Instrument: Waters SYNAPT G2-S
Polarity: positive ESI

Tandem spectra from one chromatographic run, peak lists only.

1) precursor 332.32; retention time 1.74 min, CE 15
68.42,5 91.05,35 127.06,5 138.95,8 164.96,5 193.78,6 240.26,64 241.26,6 241.27,15 261.05,6 289.15,5 289.65,7 327.08,5 332.32,100

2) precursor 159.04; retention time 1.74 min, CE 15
51.42,83 62.00,38 64.15,42 79.38,62 100.40,100 102.00,45 109.18,32 113.11,64 115.02,66 116.50,74 144.68,34

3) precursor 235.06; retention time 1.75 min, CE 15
106.06,31 117.01,46 123.20,25 125.09,100 138.10,48 138.95,58 140.95,28 146.95,61 166.95,45 191.00,31 200.89,40 225.32,28 235.05,34 235.06,76

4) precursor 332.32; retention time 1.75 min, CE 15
79.05,3 91.05,20 138.95,4 139.95,2 162.99,3 182.99,2 187.08,2 189.00,2 194.97,2 208.99,2 240.26,48 241.27,9 332.25,2 332.32,100

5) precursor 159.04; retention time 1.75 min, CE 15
80.05,13 88.42,100 103.02,4 111.02,6 113.65,9 114.01,4 117.00,5 127.02,12 132.57,11 159.04,4

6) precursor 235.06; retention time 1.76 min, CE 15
138.03,86 138.95,100 166.94,72 235.06,38

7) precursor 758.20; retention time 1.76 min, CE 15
147.06,33 207.03,31 221.08,25 281.04,100 282.04,41 341.01,42 342.01,36 343.01,17 355.06,18 356.06,11 386.63,13 503.09,25 505.10,11 758.20,23

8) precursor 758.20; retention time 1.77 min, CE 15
73.05,13 207.03,13 221.08,15 281.05,100 282.05,31 326.96,25 341.01,23 341.01,23 397.48,13 415.03,14 429.08,13 503.10,25 758.19,14 758.21,13

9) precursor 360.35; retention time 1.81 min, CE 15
81.63,21 89.83,14 91.05,30 127.67,16 171.15,19 172.00,17 190.91,21 260.11,15 268.29,32 269.30,22 305.71,21 326.15,15 355.07,18 360.35,100

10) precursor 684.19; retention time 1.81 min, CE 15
73.05,13 207.03,23 221.08,36 266.99,16 281.04,14 341.01,100 342.01,18 343.01,20 355.06,32 400.98,10 429.08,34 429.09,11 430.08,18 431.08,9

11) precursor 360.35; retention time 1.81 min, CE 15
91.05,8 104.78,6 127.34,5 143.07,5 177.42,7 204.98,5 206.42,5 235.06,5 268.29,59 269.29,5 269.30,10 270.90,5 358.83,6 360.35,100

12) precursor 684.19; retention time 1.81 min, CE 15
73.05,14 207.03,55 221.08,55 222.08,9 266.99,17 281.05,9 341.01,100 342.01,24 342.02,41 355.06,32 356.06,11 429.08,71 430.08,28 684.18,25

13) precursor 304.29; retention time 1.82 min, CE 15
55.04,71 65.21,53 83.32,49 93.01,47 95.58,62 99.43,64 110.12,57 120.74,47 145.93,48 149.21,48 149.93,100 160.96,51 213.24,71 233.72,50

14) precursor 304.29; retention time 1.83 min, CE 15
66.11,9 91.05,63 92.06,12 101.73,16 179.12,19 187.53,9 210.71,9 212.23,23 212.24,19 213.24,14 214.59,9 218.72,26 272.14,14 304.29,100

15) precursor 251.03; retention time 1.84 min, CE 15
55.74,59 67.73,77 69.05,94 70.86,68 76.25,64 87.43,64 108.86,75 132.36,59 138.55,61 154.18,59 159.08,70 168.21,66 203.90,62 234.36,100

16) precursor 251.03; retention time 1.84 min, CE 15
50.22,65 80.74,40 96.46,100 108.53,40 109.34,44 147.95,48 156.32,44 156.96,37 158.35,40 164.75,60 175.19,100 219.45,56 237.23,44 251.07,69

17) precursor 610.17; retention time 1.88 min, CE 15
55.11,13 73.05,15 147.06,38 221.08,25 221.08,15 266.99,54 281.04,55 355.06,24 355.06,100 356.06,24 356.07,18 400.97,26 415.03,15 519.93,21

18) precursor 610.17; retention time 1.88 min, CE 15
102.96,27 221.08,100 223.08,23 250.96,20 265.01,19 266.99,70 281.05,41 355.06,100 359.05,18 400.98,37 406.41,18 407.71,20 470.17,22 610.17,34

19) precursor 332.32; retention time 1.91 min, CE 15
69.78,6 91.05,22 92.06,5 117.00,5 138.95,19 198.18,5 219.01,7 219.38,10 240.26,80 241.27,12 252.98,5 261.05,4 290.83,5 332.32,100

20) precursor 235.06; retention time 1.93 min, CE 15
131.01,42 138.95,100 138.95,41 207.07,77 235.06,42

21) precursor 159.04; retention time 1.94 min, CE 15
110.66,46 111.03,30 113.00,26 117.03,30 131.01,39 142.88,28 159.05,100

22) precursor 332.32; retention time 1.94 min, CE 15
91.05,29 92.06,2 138.95,4 150.92,3 156.96,2 203.02,5 219.01,3 240.26,62 240.83,2 241.26,2 241.26,4 241.27,4 261.06,2 332.32,100

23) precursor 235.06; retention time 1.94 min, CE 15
139.95,44 152.11,50 152.12,93 217.04,39 230.10,100

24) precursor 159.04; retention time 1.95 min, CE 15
61.01,36 77.00,100 78.98,46 101.00,36 113.00,32 117.00,78

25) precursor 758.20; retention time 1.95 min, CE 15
147.06,10 147.06,16 221.08,13 262.55,8 270.12,9 281.04,100 283.04,8 326.96,17 341.01,47 342.01,20 355.06,20 429.08,11 503.10,24 758.21,10

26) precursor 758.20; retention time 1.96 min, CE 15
147.06,18 221.08,15 266.99,13 281.04,100 282.04,23 283.04,22 299.78,21 326.96,32 341.01,49 342.01,17 355.06,12 415.03,13 503.09,23 758.20,15

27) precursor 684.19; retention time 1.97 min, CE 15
207.03,27 221.08,47 266.99,13 267.00,16 268.00,19 281.04,33 341.01,100 342.01,30 355.06,27 356.06,11 400.98,12 429.08,46 430.08,20 684.19,28

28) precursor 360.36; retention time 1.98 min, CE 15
91.05,9 105.03,5 107.06,5 119.09,5 204.19,5 206.37,6 220.97,7 235.06,6 247.98,13 268.29,70 269.30,12 324.96,12 328.22,5 360.35,100

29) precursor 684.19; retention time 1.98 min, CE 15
147.06,14 207.03,39 221.08,23 266.99,10 326.96,11 341.01,100 342.01,27 355.07,33 357.06,9 429.08,43 430.08,19 431.08,20 684.18,16 684.20,12

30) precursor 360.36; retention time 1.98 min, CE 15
91.05,17 162.04,5 168.96,4 171.13,5 181.97,5 198.99,5 200.93,5 233.29,4 268.30,37 269.29,5 279.13,5 287.87,5 336.84,7 360.35,100

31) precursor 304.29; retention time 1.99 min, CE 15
53.91,31 55.84,28 69.32,28 74.12,34 85.06,29 86.87,34 88.47,27 91.79,26 94.24,32 94.74,59 175.92,26 212.23,100 266.90,26 304.29,60

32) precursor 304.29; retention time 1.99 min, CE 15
91.05,74 126.74,14 140.94,21 147.00,17 156.96,15 160.62,23 170.46,20 191.65,37 212.23,100 246.11,24 278.57,20 281.97,16 289.78,18 304.29,57

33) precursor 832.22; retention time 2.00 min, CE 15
200.70,12 221.08,57 222.08,13 267.00,15 268.00,15 281.04,53 341.01,24 355.06,100 356.06,14 356.07,15 357.06,17 480.53,13 809.06,15 832.22,31

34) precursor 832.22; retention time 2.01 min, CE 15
147.06,34 207.03,16 221.08,49 267.00,30 281.04,79 282.04,19 329.68,13 341.01,40 342.01,14 355.06,100 356.07,34 429.08,23 528.66,17 832.23,24

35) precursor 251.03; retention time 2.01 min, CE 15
59.51,65 67.73,86 69.52,60 70.75,62 79.52,62 91.75,62 116.59,77 122.51,53 126.15,52 142.85,64 146.84,100 158.23,55 174.43,62 183.44,62

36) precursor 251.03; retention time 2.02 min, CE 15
65.94,33 115.93,75 159.73,49 193.61,27 209.52,45 222.39,100 239.14,37

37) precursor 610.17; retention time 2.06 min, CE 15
137.25,35 152.07,24 221.08,100 266.99,58 267.99,29 281.04,49 281.05,67 282.05,64 355.06,97 355.07,41 356.07,56 357.05,39 400.97,68 415.03,25

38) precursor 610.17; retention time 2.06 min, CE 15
147.06,29 221.08,60 247.44,15 252.96,15 266.99,83 268.00,28 282.05,17 327.96,12 355.06,100 356.06,42 400.97,17 400.98,19 401.98,15 610.17,19

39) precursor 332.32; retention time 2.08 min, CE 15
70.51,4 79.05,4 91.05,25 92.06,5 138.95,4 138.95,4 162.94,4 164.96,4 240.26,57 241.27,16 250.16,4 250.37,4 320.34,5 332.32,100

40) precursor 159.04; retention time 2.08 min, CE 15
82.53,100 101.76,25 117.00,35 135.10,20 153.09,39

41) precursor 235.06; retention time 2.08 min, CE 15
51.43,16 138.95,17 151.46,18 171.16,15 176.96,15 195.00,22 235.05,100

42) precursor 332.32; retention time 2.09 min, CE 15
91.05,20 104.09,2 138.95,2 159.04,3 182.99,2 190.98,3 219.01,4 240.26,38 241.26,7 241.27,4 262.06,3 307.31,2 328.06,2 332.32,100

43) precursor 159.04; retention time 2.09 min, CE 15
64.98,58 69.05,29 73.05,24 87.03,52 103.02,21 117.00,100 117.12,24 131.01,29 133.50,23 135.01,79 159.05,33

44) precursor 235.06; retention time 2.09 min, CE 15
88.01,63 117.00,38 138.95,83 139.83,31 157.26,37 165.12,27 178.11,100

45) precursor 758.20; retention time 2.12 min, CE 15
60.07,10 147.06,25 207.02,11 221.08,22 281.05,100 282.04,25 283.04,11 341.01,29 342.01,7 429.08,20 430.08,10 503.10,14 658.92,9 758.20,16

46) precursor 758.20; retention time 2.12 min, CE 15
73.05,13 147.06,21 207.03,45 281.05,100 282.05,28 283.04,14 326.96,38 341.01,26 341.01,33 342.01,21 355.07,21 429.08,20 503.10,22 758.21,38

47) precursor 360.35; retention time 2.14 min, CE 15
52.71,12 54.69,11 64.13,13 90.39,13 91.05,28 104.01,12 159.82,11 212.93,12 221.75,13 226.11,11 240.88,21 268.29,42 306.02,14 360.35,100

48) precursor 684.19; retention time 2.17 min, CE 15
147.06,62 207.03,58 221.08,32 222.08,30 266.99,33 281.05,37 341.00,38 341.01,100 342.01,54 355.06,58 429.08,46 429.09,30 430.08,54 684.18,51

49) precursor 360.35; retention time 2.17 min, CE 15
61.61,5 91.05,15 119.08,4 216.80,16 238.11,18 249.07,9 268.29,28 268.30,26 296.11,6 305.56,7 327.96,5 360.19,5 360.26,4 360.36,100

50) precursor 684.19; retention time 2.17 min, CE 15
147.06,14 207.03,19 221.08,22 266.99,17 281.05,21 341.01,100 342.01,12 343.01,17 355.06,58 400.97,12 429.08,48 430.08,19 431.08,16 684.19,33

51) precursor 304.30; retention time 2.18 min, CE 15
52.40,30 56.92,28 67.43,44 68.66,29 70.65,39 91.05,66 104.07,29 151.10,29 212.24,36 216.76,30 221.12,35 250.26,39 284.29,30 304.29,100

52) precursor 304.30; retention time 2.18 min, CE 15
87.06,19 91.06,37 133.20,23 195.48,44 212.23,100 225.57,25 226.27,20 273.32,28 276.73,34 281.22,37 296.53,37 297.30,21 300.14,28 304.29,76

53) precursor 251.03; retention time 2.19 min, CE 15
57.12,38 58.89,40 61.44,37 65.72,43 102.68,54 106.35,38 120.51,37 128.93,35 133.07,37 148.77,100 148.96,54 194.13,43 215.77,53 222.80,48

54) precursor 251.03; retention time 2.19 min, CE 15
90.14,43 112.46,21 128.45,32 130.47,54 144.95,18 149.10,26 152.96,26 155.54,45 162.30,46 181.30,97 187.02,100

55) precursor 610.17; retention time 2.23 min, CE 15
62.57,34 121.29,28 174.37,29 180.95,44 221.08,67 266.99,44 267.00,37 281.04,36 281.05,46 282.04,28 326.96,32 355.06,100 356.06,92 400.98,37

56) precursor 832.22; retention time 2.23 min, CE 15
147.06,18 207.03,21 221.08,39 266.99,10 267.00,17 281.05,100 282.04,14 341.01,28 355.06,90 356.06,31 356.07,11 357.07,10 416.03,18 832.22,14

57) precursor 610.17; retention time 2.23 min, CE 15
73.05,19 145.93,15 147.06,19 221.08,34 266.99,32 281.04,75 355.06,100 356.06,43 357.05,24 357.06,18 397.91,15 400.98,21 455.53,22 565.41,20

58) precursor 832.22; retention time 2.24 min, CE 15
73.05,15 147.06,17 207.03,43 221.08,80 266.99,47 281.05,100 299.05,13 341.01,26 355.06,77 356.06,23 357.06,14 415.02,21 503.10,17 832.22,25

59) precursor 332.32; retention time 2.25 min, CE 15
62.74,4 76.28,4 91.05,29 109.86,8 112.67,4 138.95,6 149.29,4 163.78,3 205.17,4 222.95,3 232.90,5 240.27,44 241.27,10 332.33,100

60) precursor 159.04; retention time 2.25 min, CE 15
53.52,100 58.97,38 75.27,37 77.01,43 85.29,60 85.94,37 94.73,28 95.78,32 103.22,43 118.28,34 142.04,29 153.80,82 155.89,38 156.37,46

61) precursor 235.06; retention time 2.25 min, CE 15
102.09,60 134.99,56 138.95,67 177.96,42 190.12,49 193.09,42 194.09,33 194.10,100 207.03,67 207.10,87

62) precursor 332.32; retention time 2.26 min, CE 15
67.05,4 78.98,4 91.05,20 117.00,3 138.95,5 154.65,2 182.99,4 219.01,2 240.26,42 240.65,3 241.27,10 261.06,12 300.14,3 332.32,100

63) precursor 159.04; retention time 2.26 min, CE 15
118.00,100 131.54,79 153.45,74

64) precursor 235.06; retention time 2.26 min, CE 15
113.45,42 138.95,95 152.05,69 162.99,60 173.14,57 190.87,81 194.09,36 194.15,79 211.08,45 235.05,100

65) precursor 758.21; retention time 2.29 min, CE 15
147.06,18 148.06,14 207.03,24 221.08,21 281.04,100 282.05,20 326.96,14 341.01,43 342.01,12 355.06,16 415.03,20 429.09,10 504.10,11 758.20,12

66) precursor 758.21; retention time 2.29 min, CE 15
147.06,12 207.03,31 221.08,22 221.08,14 266.99,22 281.05,100 282.04,26 326.96,15 341.01,35 342.01,20 355.06,12 415.03,14 758.19,14 758.21,17

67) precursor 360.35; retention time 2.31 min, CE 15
68.44,18 81.77,28 127.30,19 130.44,18 169.46,18 186.18,18 199.60,18 200.84,18 226.33,18 266.96,18 268.29,39 268.30,21 338.27,32 360.36,100

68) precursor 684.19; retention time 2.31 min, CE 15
73.05,18 147.06,27 207.03,19 221.08,62 267.00,17 281.05,40 324.98,27 341.01,100 342.01,48 355.06,21 429.08,66 430.08,20 431.08,24 684.19,23

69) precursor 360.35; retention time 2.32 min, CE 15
74.53,7 89.46,8 91.05,13 113.11,11 119.09,5 183.06,6 205.97,5 263.44,7 268.29,35 269.30,5 313.86,9 330.32,7 354.47,9 360.36,100

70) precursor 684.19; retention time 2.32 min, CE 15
147.06,38 207.03,38 221.08,21 266.99,35 281.04,29 341.01,100 342.01,30 343.01,15 355.06,54 356.06,16 400.97,19 429.08,80 430.08,20 684.18,29

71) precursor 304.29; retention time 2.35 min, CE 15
50.69,21 59.91,28 81.53,17 89.74,18 91.81,31 93.25,17 100.35,17 143.56,21 146.66,18 192.81,18 212.23,18 269.36,31 269.86,17 304.29,100

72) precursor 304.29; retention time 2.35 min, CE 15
82.88,11 91.05,50 92.06,22 95.18,11 146.96,11 156.93,10 162.41,10 212.23,15 214.24,16 216.58,9 252.50,20 270.98,9 292.14,14 304.29,100

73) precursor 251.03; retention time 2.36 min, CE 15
57.26,54 73.19,57 93.07,74 112.21,74 127.91,69 132.77,68 148.76,76 151.90,69 163.07,68 164.22,71 202.18,100 225.86,56 227.87,65 243.42,78

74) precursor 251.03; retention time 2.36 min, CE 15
60.18,32 66.16,45 91.05,36 125.09,21 138.95,58 156.96,100 162.98,27 191.07,26 196.12,41 205.07,36 225.14,30 235.18,36 241.31,26 243.05,22

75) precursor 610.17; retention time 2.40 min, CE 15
87.47,19 131.55,22 147.06,45 221.08,74 266.99,30 267.00,31 267.99,20 281.04,32 355.06,100 356.07,22 357.06,49 400.98,38 402.36,26 415.02,28

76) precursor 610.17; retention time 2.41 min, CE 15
73.05,21 147.06,15 221.08,48 250.96,14 253.20,15 267.00,43 272.32,19 281.05,17 326.96,19 355.06,100 356.06,43 357.06,27 400.98,29 402.97,23

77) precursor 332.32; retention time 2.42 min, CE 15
76.83,8 81.07,5 91.05,45 96.41,7 132.41,6 138.95,12 166.08,5 219.01,7 240.26,69 241.27,12 305.17,5 321.74,5 328.19,7 332.32,100

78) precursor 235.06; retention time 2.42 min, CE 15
77.55,28 128.48,49 138.95,100 214.02,55 235.06,49

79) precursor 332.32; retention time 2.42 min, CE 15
65.04,5 79.05,4 91.05,22 92.06,3 122.95,4 138.95,10 162.98,11 164.96,4 219.01,9 240.26,54 241.27,13 242.27,3 250.99,4 332.32,100

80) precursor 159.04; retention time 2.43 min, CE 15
62.99,46 88.99,69 89.00,100 90.01,36 91.02,92 101.00,44 113.00,56 115.24,51 117.00,49 117.01,36 121.74,79 141.04,51 143.84,62

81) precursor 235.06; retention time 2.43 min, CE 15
140.96,100 152.11,98 164.96,49 190.13,91

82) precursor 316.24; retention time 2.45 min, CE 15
57.89,58 58.39,86 60.07,59 71.95,100 86.70,70 90.40,53 119.11,46 162.64,58 211.12,61 216.23,58 255.72,46 266.54,47 311.28,94 316.24,78

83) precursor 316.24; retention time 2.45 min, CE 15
57.29,14 85.03,100 85.96,30 101.82,27 130.08,15 186.96,29 213.20,14 243.84,19 255.17,16 256.18,18 257.17,28 286.52,20 297.16,24 316.24,17

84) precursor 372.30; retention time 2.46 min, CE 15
77.41,25 85.03,28 85.03,29 105.10,25 181.42,21 196.00,67 235.47,25 273.14,33 280.63,42 310.27,23 319.01,21 363.05,57 372.30,65 372.31,100

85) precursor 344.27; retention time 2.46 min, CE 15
85.03,100 85.14,18 94.59,12 146.10,19 160.53,11 198.12,27 233.74,18 240.23,87 241.23,39 268.97,12 326.96,14 337.63,15 344.27,41 344.28,65

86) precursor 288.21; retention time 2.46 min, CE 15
67.73,31 85.03,30 106.06,51 133.76,17 140.97,34 194.97,20 206.99,22 229.14,18 244.37,33 288.21,100

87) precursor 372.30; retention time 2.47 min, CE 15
83.63,19 85.03,34 144.10,24 147.79,65 153.76,8 233.66,12 268.26,9 270.86,20 273.00,16 313.23,16 314.23,13 315.71,8 356.28,9 372.30,100

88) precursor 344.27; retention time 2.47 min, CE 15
85.03,39 85.20,17 133.62,19 144.10,19 181.43,16 214.10,56 240.23,63 267.14,43 271.13,16 295.33,21 305.80,20 328.17,28 329.16,23 344.27,100

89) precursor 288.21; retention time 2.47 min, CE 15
85.03,100 85.22,9 113.11,18 129.03,9 140.97,9 144.10,16 158.98,13 159.18,11 169.50,12 184.17,12 190.16,16 229.14,27 288.22,10 288.29,11

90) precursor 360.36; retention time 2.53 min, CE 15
53.21,32 57.70,41 71.34,27 78.88,32 94.51,28 119.15,40 150.94,50 212.49,25 216.28,43 234.26,34 269.30,61 292.50,25 320.27,43 360.35,100

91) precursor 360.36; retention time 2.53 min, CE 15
71.48,18 91.05,48 94.98,18 130.13,15 191.37,56 206.99,49 248.98,13 263.90,17 268.29,18 268.30,98 286.16,19 289.98,30 299.06,23 360.35,100
